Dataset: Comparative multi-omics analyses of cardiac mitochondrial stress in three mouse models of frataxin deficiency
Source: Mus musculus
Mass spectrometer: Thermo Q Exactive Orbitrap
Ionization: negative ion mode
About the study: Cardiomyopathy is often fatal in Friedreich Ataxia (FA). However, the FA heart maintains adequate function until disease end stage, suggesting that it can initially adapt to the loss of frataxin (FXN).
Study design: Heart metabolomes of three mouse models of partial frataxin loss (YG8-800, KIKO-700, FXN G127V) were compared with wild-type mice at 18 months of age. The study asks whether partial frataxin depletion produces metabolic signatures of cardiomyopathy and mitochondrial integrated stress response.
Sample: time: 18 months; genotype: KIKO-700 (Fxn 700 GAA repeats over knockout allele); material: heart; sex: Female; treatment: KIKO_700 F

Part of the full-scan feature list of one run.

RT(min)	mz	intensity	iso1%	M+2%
2.13	168.989	6.1e6	3	-
2.13	212.979	3.0e6	4	-
2.15	227.201	1.6e5	17	-
2.17	223.170	1.8e5	17	-
2.24	199.170	1.3e6	12	-
2.24	122.025	2.3e5	-	-
2.26	197.154	1.8e5	11	-
2.28	289.184	1.7e5	18	-
2.37	213.149	1.9e5	12	-
2.39	171.139	7.7e5	11	-
2.52	157.123	7.8e5	10	-
2.57	187.134	2.0e5	10	-
2.59	88.004	9.5e5	-	-
2.72	143.107	6.7e5	8	-
2.74	187.007	6.8e5	8	5
2.81	239.032	4.3e5	8	-
2.83	153.019	3.6e5	8	-
2.94	242.176	3.4e5	-	-
2.96	159.102	6.5e5	-	-
2.96	129.092	2.5e5	-	-
2.96	122.025	2.1e5	-	-
2.99	88.004	9.5e5	-	-
3.03	141.017	1.8e6	-	-
3.05	88.004	9.1e5	-	-
3.19	112.985	3.6e6	-	-
3.19	88.004	8.2e5	-	-
3.21	172.991	2.2e5	9	10
3.25	89.024	1.1e6	-	-
3.32	122.025	2.0e5	-	-
3.43	115.076	2.5e5	8	-
3.47	121.041	2.8e5	7	-
3.60	89.024	1.1e6	-	-
3.67	88.004	9.4e5	-	-
3.67	122.025	2.2e5	-	-
3.80	122.025	2.0e5	-	-
3.84	89.024	1.1e6	-	-
3.87	88.004	9.6e5	-	-
3.98	119.947	2.7e5	-	-
4.00	88.004	9.1e5	-	-
4.09	122.025	2.0e5	-	-
4.11	146.966	8.7e5	-	-
4.18	88.004	9.8e5	-	-
4.22	131.071	1.7e5	-	-
4.36	89.024	1.1e6	-	-
4.40	122.025	1.9e5	-	-
4.42	114.936	3.6e5	-	-
4.53	114.936	5.4e5	2	44
4.56	123.902	2.5e5	-	-
4.69	122.025	1.8e5	-	-
4.76	88.004	9.5e5	-	-
4.78	111.020	2.1e6	7	-
4.78	162.077	5.0e5	7	-
4.98	151.015	2.4e6	-	-
4.98	117.019	1.0e6	-	-
4.98	233.103	2.2e5	10	-
5.00	88.004	9.1e5	-	-
5.02	206.085	1.9e6	8	4
5.02	75.009	3.0e5	-	-
5.02	131.071	1.7e5	-	-
5.23	111.020	3.0e5	-	-
5.31	117.056	2.6e5	-	-
5.31	326.084	1.6e5	-	-
5.33	267.086	2.6e5	-	-
5.35	312.095	1.5e6	13	-
5.35	124.991	9.9e5	-	-
5.35	326.094	4.0e5	-	-
5.35	107.036	1.7e5	-	-
5.37	533.186	1.7e6	27	5
5.37	330.089	5.5e5	-	-
5.37	348.092	3.6e5	17	-
5.37	81.529	1.9e5	-	-
5.37	309.096	1.6e5	-	-
5.39	326.110	6.9e7	13	2
5.39	302.066	1.7e7	11	31
5.39	266.089	1.5e7	11	-
5.39	135.044	6.6e5	6	-
5.39	117.056	4.1e5	-	-
5.39	111.020	2.7e5	-	-
5.41	134.047	3.3e7	6	-
5.41	129.019	4.8e5	-	-
5.41	178.051	4.4e5	-	-
5.42	329.085	5.5e6	-	-
5.42	141.017	3.3e6	-	-
5.42	124.991	9.3e5	4	-
5.42	88.004	9.2e5	-	-
5.42	122.025	2.1e5	-	-
5.52	135.971	4.3e5	-	-
5.54	197.043	2.5e5	-	-
5.54	170.024	2.0e5	-	-
5.57	89.024	1.1e6	-	-
5.59	116.972	2.0e5	-	-
5.63	119.947	1.6e5	-	-
5.76	89.024	1.1e6	-	-
5.78	112.051	3.0e6	-	-
5.82	122.025	1.9e5	-	-
5.84	146.966	4.7e5	-	-
5.89	144.066	1.7e5	8	-
5.93	122.025	2.0e5	-	-
6.08	111.020	3.7e5	10	-
6.10	243.062	5.7e6	9	1
